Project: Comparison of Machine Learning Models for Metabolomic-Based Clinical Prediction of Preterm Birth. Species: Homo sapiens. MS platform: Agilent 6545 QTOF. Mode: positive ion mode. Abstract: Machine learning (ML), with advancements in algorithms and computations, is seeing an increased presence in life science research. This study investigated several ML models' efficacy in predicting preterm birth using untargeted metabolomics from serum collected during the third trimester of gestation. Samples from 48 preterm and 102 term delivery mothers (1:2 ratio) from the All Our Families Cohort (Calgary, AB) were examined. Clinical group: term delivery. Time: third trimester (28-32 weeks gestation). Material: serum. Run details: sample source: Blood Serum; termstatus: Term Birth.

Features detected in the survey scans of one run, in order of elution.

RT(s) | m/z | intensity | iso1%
416 | 282.100 | 1.2e3 | -
416 | 287.080 | 1.0e3 | -
416 | 289.140 | 8.7e2 | -
416 | 212.020 | 4.9e3 | 11
416 | 157.122 | 2.2e3 | -
416 | 203.127 | 1.3e3 | -
416 | 514.302 | 1.2e3 | -
416 | 302.044 | 1.1e3 | -
416 | 135.080 | 2.7e3 | -
416 | 198.185 | 1.4e3 | -
416 | 439.192 | 1.4e3 | -
416 | 107.085 | 1.4e3 | -
416 | 288.154 | 1.0e3 | -
416 | 91.054 | 9.7e2 | -
417 | 209.117 | 6.0e3 | 10
417 | 194.118 | 1.4e3 | -
417 | 241.119 | 3.3e3 | 14
417 | 223.094 | 1.5e3 | 23
417 | 433.239 | 1.1e3 | 29
417 | 328.247 | 8.8e2 | -
418 | 423.197 | 3.7e3 | 16
418 | 195.065 | 1.1e3 | -
418 | 158.153 | 1.6e3 | -
418 | 268.965 | 1.1e3 | -
418 | 283.114 | 1.1e3 | -
418 | 117.009 | 9.4e2 | -
418 | 251.161 | 4.7e3 | -
418 | 279.038 | 3.0e3 | -
418 | 137.522 | 2.9e3 | -
418 | 270.962 | 9.9e2 | -
419 | 316.247 | 1.1e3 | -
419 | 193.120 | 4.8e3 | -
419 | 252.159 | 1.4e3 | -
419 | 277.131 | 1.4e3 | -
419 | 292.151 | 3.1e3 | -
420 | 263.135 | 4.4e3 | -
420 | 308.211 | 1.7e3 | 22
420 | 337.161 | 4.6e3 | 15
420 | 265.104 | 5.5e3 | 12
421 | 209.151 | 9.3e2 | -
422 | 237.109 | 3.2e3 | 12
422 | 169.086 | 1.4e3 | -
422 | 350.221 | 9.4e2 | -
423 | 186.148 | 3.5e3 | 10
423 | 173.165 | 2.3e3 | -
423 | 483.254 | 2.8e3 | 25
423 | 265.140 | 2.5e3 | -
423 | 337.198 | 1.3e3 | -
423 | 233.114 | 5.8e3 | 12
424 | 491.317 | 1.5e3 | -
424 | 119.085 | 1.4e3 | -
424 | 381.187 | 1.0e3 | -
425 | 236.161 | 4.6e3 | 13
425 | 421.181 | 1.7e3 | 26
425 | 325.125 | 1.3e3 | -
425 | 291.017 | 1.2e3 | -
425 | 236.065 | 1.1e3 | -
425 | 292.152 | 3.9e3 | -
425 | 221.114 | 3.8e3 | 13
425 | 223.130 | 3.1e3 | 12
425 | 535.343 | 2.3e3 | 24
425 | 189.022 | 2.1e3 | -
425 | 133.064 | 1.6e3 | -
425 | 291.119 | 1.4e3 | -
425 | 331.150 | 1.4e3 | 24
425 | 244.040 | 2.1e3 | -
425 | 230.048 | 1.9e3 | -
425 | 235.027 | 1.3e3 | -
425 | 245.112 | 1.1e3 | -
425 | 151.075 | 1.0e3 | -
425 | 624.398 | 9.5e2 | -
426 | 253.104 | 3.3e3 | 12
426 | 579.369 | 3.3e3 | 24
426 | 191.163 | 1.1e3 | -
426 | 315.177 | 5.4e3 | 14
426 | 667.422 | 4.0e3 | 25
427 | 623.396 | 3.7e3 | -
427 | 291.155 | 2.6e3 | -
427 | 285.130 | 2.4e3 | 19
427 | 367.720 | 8.8e2 | -
428 | 327.176 | 1.7e3 | -
428 | 90.507 | 3.0e3 | -
428 | 153.127 | 1.2e3 | -
428 | 101.950 | 1.2e3 | -
429 | 711.448 | 2.5e3 | 37
429 | 755.474 | 1.6e3 | 37
429 | 341.192 | 3.9e3 | 22
429 | 411.746 | 1.6e3 | 29
430 | 389.232 | 3.4e3 | 37
430 | 121.528 | 9.9e2 | -
430 | 292.188 | 6.0e3 | 15
430 | 270.205 | 4.6e3 | 18
430 | 145.065 | 1.8e3 | -
430 | 117.069 | 1.0e3 | -
430 | 142.041 | 8.9e2 | -
430 | 433.258 | 3.9e3 | 41
430 | 209.115 | 3.0e3 | 11
430 | 205.119 | 1.9e3 | 18
431 | 411.244 | 3.6e3 | -
431 | 284.960 | 1.7e3 | -
431 | 286.957 | 1.6e3 | -
431 | 328.095 | 1.1e3 | -
431 | 799.500 | 1.0e3 | -
431 | 408.767 | 9.3e2 | -
431 | 430.780 | 9.2e2 | 63
431 | 455.270 | 3.2e3 | 18
431 | 171.101 | 1.5e3 | -
431 | 157.070 | 7.1e3 | 16
431 | 593.326 | 6.9e3 | 22
431 | 313.133 | 5.6e3 | 13
431 | 294.158 | 3.7e3 | 28
431 | 320.182 | 3.4e3 | -
431 | 227.059 | 3.3e3 | -
431 | 359.136 | 2.1e3 | 20
431 | 587.308 | 1.9e3 | 32
431 | 239.163 | 1.8e3 | 18
431 | 125.096 | 1.2e3 | -
431 | 292.209 | 9.3e2 | -
431 | 329.103 | 9.2e2 | -
432 | 301.197 | 5.7e3 | 12
432 | 158.153 | 3.2e3 | 9
432 | 382.143 | 1.4e3 | -
432 | 185.569 | 9.4e2 | -
432 | 393.187 | 9.3e2 | -
432 | 455.772 | 1.4e3 | -
432 | 279.119 | 1.1e3 | -
433 | 477.285 | 2.7e3 | 52
433 | 535.286 | 1.4e3 | 25
433 | 452.793 | 9.6e2 | 53
433 | 373.218 | 3.6e3 | -
433 | 499.297 | 2.3e3 | 19
433 | 277.118 | 1.9e3 | 28
433 | 626.351 | 2.2e3 | 37
433 | 353.192 | 1.7e3 | -
433 | 252.635 | 1.5e3 | -
433 | 648.333 | 1.5e3 | 39
433 | 324.213 | 1.0e3 | -
433 | 118.035 | 9.3e2 | -
433 | 496.819 | 8.9e2 | 58
434 | 160.544 | 4.4e3 | 14
434 | 138.549 | 3.4e3 | -
434 | 412.283 | 1.4e3 | 30
434 | 260.080 | 1.2e3 | -
434 | 553.230 | 9.5e2 | -
434 | 279.053 | 9.5e2 | -
434 | 350.221 | 9.0e2 | -
434 | 466.314 | 5.6e3 | 23
434 | 521.310 | 1.9e3 | 46
434 | 321.166 | 1.4e3 | -
434 | 430.293 | 1.3e3 | -
434 | 241.106 | 1.2e3 | -
434 | 130.533 | 1.1e3 | -
434 | 325.058 | 8.8e2 | -
434 | 488.297 | 5.5e3 | 26
434 | 263.088 | 5.4e3 | 10
434 | 391.208 | 2.7e3 | 23
434 | 313.160 | 1.5e3 | -
434 | 285.166 | 1.1e3 | -
434 | 499.798 | 1.1e3 | -
435 | 285.070 | 4.6e3 | 11
435 | 266.145 | 3.2e3 | -
435 | 543.323 | 1.3e3 | 53
435 | 369.154 | 9.5e2 | 60
435 | 249.106 | 6.0e3 | 21
435 | 497.204 | 1.9e3 | 23
435 | 309.166 | 5.8e3 | 13
435 | 358.181 | 3.8e3 | 43
435 | 217.120 | 1.4e3 | -
435 | 361.710 | 9.5e2 | 57
436 | 246.118 | 1.2e3 | -
436 | 266.647 | 9.5e2 | -
436 | 219.159 | 7.4e3 | 11
436 | 127.112 | 5.8e3 | 7
436 | 345.223 | 5.7e3 | 16
436 | 320.101 | 3.8e3 | 11
436 | 172.027 | 3.7e3 | 9
436 | 188.000 | 2.3e3 | -
436 | 521.262 | 2.1e3 | 24
436 | 313.096 | 2.0e3 | 16
436 | 150.071 | 1.7e3 | -
436 | 109.101 | 1.4e3 | -
436 | 490.221 | 1.4e3 | 33
436 | 327.140 | 1.0e3 | -
436 | 565.344 | 9.4e2 | -
436 | 240.129 | 8.7e2 | -
436 | 241.140 | 6.5e3 | 11
436 | 131.001 | 6.2e3 | -
436 | 255.114 | 3.3e3 | 13
436 | 57.069 | 2.3e3 | -
436 | 170.083 | 1.4e3 | -
436 | 230.143 | 1.4e3 | 33
436 | 267.155 | 1.0e3 | -
436 | 371.098 | 8.8e2 | -
437 | 308.211 | 9.9e2 | -
437 | 208.169 | 2.4e3 | 15
438 | 191.104 | 1.1e3 | -
438 | 410.288 | 8.9e2 | 29
438 | 265.176 | 7.3e3 | 16
438 | 389.249 | 6.4e3 | -
438 | 325.161 | 1.1e3 | -
439 | 295.069 | 1.3e3 | -
439 | 247.129 | 4.4e3 | 13
439 | 219.098 | 1.3e3 | -
439 | 186.956 | 1.1e3 | -
440 | 433.274 | 3.8e3 | 22
440 | 418.234 | 8.7e2 | 49
440 | 440.247 | 9.0e2 | -
441 | 193.119 | 1.7e3 | -
441 | 255.156 | 1.4e3 | -
441 | 185.153 | 9.0e2 | -
441 | 329.194 | 1.6e3 | -
441 | 157.083 | 9.7e2 | -
442 | 163.075 | 7.3e3 | 9
442 | 239.127 | 6.7e3 | -
442 | 296.255 | 2.6e3 | 18
442 | 477.300 | 2.4e3 | 21
442 | 159.554 | 1.8e3 | 17
442 | 337.198 | 1.4e3 | -
442 | 237.147 | 1.3e3 | -
442 | 105.033 | 1.5e3 | -
442 | 275.123 | 1.5e3 | -
442 | 390.248 | 5.1e3 | 20
442 | 355.210 | 3.5e3 | 18
442 | 277.139 | 2.0e3 | 19
442 | 206.088 | 2.0e3 | 23
442 | 69.994 | 1.9e3 | -
442 | 243.054 | 1.9e3 | -
442 | 323.079 | 1.7e3 | -
442 | 259.129 | 1.6e3 | -
442 | 226.052 | 9.5e2 | -
442 | 231.097 | 9.1e2 | -
442 | 342.262 | 8.7e2 | -
443 | 337.161 | 4.0e3 | -
443 | 355.143 | 3.1e3 | 16
443 | 391.207 | 2.8e3 | 22
443 | 216.097 | 2.3e3 | 18
443 | 169.053 | 2.3e3 | -
443 | 210.079 | 2.2e3 | -
443 | 199.180 | 2.2e3 | -
443 | 271.049 | 1.9e3 | 14
443 | 463.189 | 1.6e3 | 20
443 | 91.504 | 1.2e3 | -
443 | 90.976 | 1.2e3 | -
443 | 221.162 | 1.6e3 | -
443 | 215.059 | 9.8e2 | -
443 | 311.182 | 3.7e3 | 20
443 | 233.113 | 2.7e3 | 17
444 | 205.143 | 1.3e3 | -
444 | 158.153 | 1.1e3 | -
444 | 230.247 | 2.7e3 | 19
444 | 239.103 | 9.9e2 | -
444 | 256.189 | 9.7e2 | -
444 | 87.044 | 9.4e2 | -
444 | 332.182 | 6.9e3 | 16
444 | 150.071 | 3.7e3 | -
444 | 156.138 | 2.9e3 | -
444 | 306.167 | 1.5e3 | -
444 | 387.204 | 1.3e3 | 32
444 | 175.080 | 1.2e3 | -
444 | 402.168 | 1.1e3 | 38
445 | 309.128 | 5.0e3 | 13
445 | 278.172 | 3.9e3 | -
445 | 300.242 | 1.6e3 | 18
445 | 315.163 | 1.3e3 | 33
445 | 288.288 | 9.9e2 | -
445 | 318.299 | 9.4e2 | -
445 | 352.237 | 9.3e2 | -
445 | 367.171 | 3.1e3 | 20
445 | 563.245 | 2.2e3 | 26
445 | 605.354 | 1.1e3 | -
445 | 273.107 | 9.7e2 | -
445 | 248.117 | 2.9e3 | 31
445 | 307.101 | 1.1e3 | -
446 | 57.069 | 3.1e3 | -
446 | 356.194 | 2.0e3 | 43
446 | 357.192 | 1.7e3 | 34
446 | 399.184 | 1.1e3 | -
446 | 460.294 | 1.1e3 | -
446 | 371.097 | 4.8e3 | 11
446 | 188.000 | 3.9e3 | 11
446 | 107.966 | 3.3e3 | -
446 | 349.156 | 2.6e3 | 17
446 | 366.180 | 1.9e3 | 35
446 | 243.941 | 1.6e3 | -
446 | 319.082 | 1.6e3 | -
446 | 488.225 | 1.1e3 | 36
446 | 245.620 | 9.3e2 | -
446 | 275.116 | 7.5e3 | 11
446 | 247.119 | 5.8e3 | 29
446 | 349.204 | 5.5e3 | 32
446 | 230.143 | 4.0e3 | 39
446 | 240.129 | 3.9e3 | 23
446 | 355.195 | 2.5e3 | 35
446 | 325.092 | 2.3e3 | -
446 | 475.256 | 2.2e3 | 22
446 | 365.124 | 2.0e3 | 21
446 | 109.101 | 1.8e3 | -
446 | 369.188 | 1.5e3 | 28
446 | 456.283 | 1.3e3 | 46
446 | 191.996 | 1.2e3 | -
446 | 511.232 | 1.1e3 | 33
446 | 453.206 | 9.6e2 | -
446 | 376.183 | 8.7e2 | 38
447 | 339.218 | 6.1e3 | 44
447 | 459.291 | 4.9e3 | -
447 | 481.273 | 4.7e3 | 21
447 | 183.069 | 2.8e3 | -
447 | 388.087 | 2.4e3 | 16
447 | 257.106 | 2.1e3 | 18
447 | 512.202 | 1.8e3 | 33
447 | 482.739 | 1.4e3 | 68
447 | 223.049 | 1.4e3 | -
447 | 373.663 | 1.3e3 | 66
447 | 405.077 | 1.2e3 | -
447 | 321.083 | 9.2e2 | -
447 | 350.218 | 1.6e3 | 31
447 | 290.268 | 4.8e3 | 17
447 | 364.117 | 1.1e3 | -
447 | 401.219 | 9.3e2 | -
448 | 276.156 | 3.8e3 | -
448 | 353.191 | 9.0e2 | -
448 | 129.057 | 1.3e3 | -
448 | 313.096 | 1.2e3 | 27
448 | 245.114 | 4.2e3 | -
449 | 172.028 | 4.3e3 | -
449 | 392.728 | 2.0e3 | 45
449 | 364.247 | 1.2e3 | -
449 | 305.134 | 9.0e2 | -
449 | 251.124 | 6.3e3 | 12
449 | 387.233 | 1.0e3 | -
449 | 280.188 | 9.7e2 | -
449 | 281.135 | 2.2e3 | 14
449 | 310.200 | 1.9e3 | 20
449 | 292.189 | 1.3e3 | -
449 | 185.153 | 1.2e3 | -
449 | 409.182 | 1.1e3 | 27
449 | 155.106 | 1.0e3 | -
449 | 112.990 | 9.7e2 | -
449 | 170.083 | 2.3e3 | 16
449 | 303.155 | 1.7e3 | -
449 | 211.169 | 1.1e3 | -
449 | 353.155 | 1.0e3 | -
449 | 400.170 | 9.1e2 | -
450 | 313.197 | 5.3e3 | 16
450 | 235.130 | 2.0e3 | -
450 | 318.075 | 1.8e3 | -
450 | 315.176 | 1.3e3 | -
450 | 236.134 | 1.3e3 | -
450 | 233.151 | 1.3e3 | -
450 | 259.128 | 3.5e3 | 14
450 | 307.150 | 1.4e3 | 19
450 | 365.155 | 1.4e3 | 22
450 | 359.202 | 1.3e3 | 31
450 | 345.207 | 9.6e2 | 37
450 | 293.171 | 4.9e3 | -
450 | 151.148 | 1.1e3 | -
451 | 277.140 | 2.4e3 | 19
451 | 293.136 | 2.3e3 | 21
451 | 311.145 | 1.1e3 | -
451 | 247.128 | 1.9e3 | -
451 | 261.145 | 1.4e3 | 30
451 | 403.229 | 1.3e3 | -
451 | 217.120 | 1.2e3 | -
451 | 163.112 | 2.0e3 | -
451 | 295.187 | 1.7e3 | 26
451 | 261.169 | 1.2e3 | -
452 | 243.158 | 2.2e3 | 17
452 | 325.124 | 1.4e3 | -
452 | 211.131 | 2.5e3 | -
452 | 139.111 | 9.4e2 | -
452 | 233.106 | 3.0e3 | 16
452 | 272.258 | 2.0e3 | 16
452 | 481.814 | 1.1e3 | -
453 | 528.318 | 2.8e3 | 47
453 | 484.793 | 1.6e3 | 32
453 | 462.279 | 3.8e3 | 42
453 | 206.151 | 2.5e3 | -
453 | 309.144 | 1.4e3 | 24
453 | 769.489 | 1.2e3 | 35
454 | 418.252 | 3.4e3 | 44
454 | 396.239 | 2.9e3 | 44
454 | 506.806 | 1.5e3 | 34
454 | 367.209 | 1.2e3 | 33
454 | 459.800 | 1.2e3 | -
454 | 102.091 | 1.1e3 | -
454 | 503.826 | 9.5e2 | -
454 | 484.292 | 3.5e3 | -
454 | 374.226 | 1.5e3 | -
454 | 302.213 | 3.8e3 | 15
454 | 393.187 | 2.2e3 | 18
454 | 550.331 | 2.1e3 | 49
454 | 149.023 | 1.2e3 | -
455 | 219.135 | 1.1e3 | -
455 | 440.265 | 3.8e3 | 44
455 | 259.093 | 3.7e3 | 15
455 | 506.305 | 3.1e3 | -
455 | 681.437 | 1.9e3 | -
455 | 572.344 | 1.5e3 | 59
455 | 437.788 | 1.1e3 | -
455 | 329.156 | 9.1e2 | -
